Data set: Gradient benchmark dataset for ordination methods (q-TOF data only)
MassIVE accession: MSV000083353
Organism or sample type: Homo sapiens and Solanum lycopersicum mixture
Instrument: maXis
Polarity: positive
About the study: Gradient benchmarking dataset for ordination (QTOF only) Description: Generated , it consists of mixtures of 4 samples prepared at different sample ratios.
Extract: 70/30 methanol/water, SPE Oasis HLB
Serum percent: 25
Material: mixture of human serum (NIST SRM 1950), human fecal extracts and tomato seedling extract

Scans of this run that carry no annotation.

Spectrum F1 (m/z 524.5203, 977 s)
data = [(237.107,5),(242.244,3),(252.271,13),(253.273,3),(264.221,3),(264.268,100),(265.271,21),(282.281,12),(283.275,4),(506.489,2)]

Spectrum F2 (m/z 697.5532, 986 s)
data = [(219.173,41),(365.320,40),(638.514,38),(695.519,100)]

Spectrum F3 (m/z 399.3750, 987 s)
data = [(97.064,31),(98.067,12),(109.064,100),(123.082,13),(135.121,12),(149.132,9),(171.114,9),(201.161,11),(241.198,12),(255.208,10)]

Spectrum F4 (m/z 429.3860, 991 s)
data = [(149.095,11),(163.111,13),(164.082,9),(165.091,100),(166.096,13),(175.112,11),(177.090,15),(191.106,22),(205.122,29),(219.138,15)]

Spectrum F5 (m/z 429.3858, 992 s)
data = [(137.095,5),(149.095,9),(163.113,8),(164.082,19),(165.090,100),(166.095,10),(177.091,13),(191.107,15),(205.123,19),(219.137,6)]

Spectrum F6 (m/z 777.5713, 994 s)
data = [(185.033,28),(313.276,42),(337.277,37),(355.066,28),(475.320,28),(497.305,87),(498.318,70),(499.321,32),(521.308,100),(522.326,34)]

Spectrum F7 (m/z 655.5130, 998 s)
data = [(121.104,15),(125.023,19),(282.279,100),(283.290,27),(373.213,17),(375.250,90),(376.249,19),(401.267,50),(402.274,21),(595.488,15)]

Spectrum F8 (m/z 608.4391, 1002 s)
data = [(265.151,96),(337.283,100),(438.186,93)]

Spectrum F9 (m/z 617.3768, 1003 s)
data = [(219.175,98),(291.941,21),(311.138,26),(331.955,38),(413.981,23),(475.993,20),(477.997,46),(540.022,97),(558.002,41),(615.578,100)]

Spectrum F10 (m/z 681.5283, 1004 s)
data = [(125.022,3),(401.205,3),(401.266,100),(402.270,31),(403.273,5),(579.468,2),(580.457,2)]

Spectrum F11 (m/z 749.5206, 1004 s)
data = [(95.083,6),(115.039,6),(401.268,63),(402.271,17),(681.434,9),(681.505,100),(682.429,9),(682.514,43),(683.528,11),(711.385,7)]

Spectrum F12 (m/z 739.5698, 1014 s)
data = [(377.269,100),(737.539,61)]

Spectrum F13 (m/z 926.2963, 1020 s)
data = [(299.070,40),(355.082,100),(356.079,31),(357.073,20),(359.039,43),(360.036,21),(371.117,29),(372.112,16),(373.100,19),(429.099,30)]
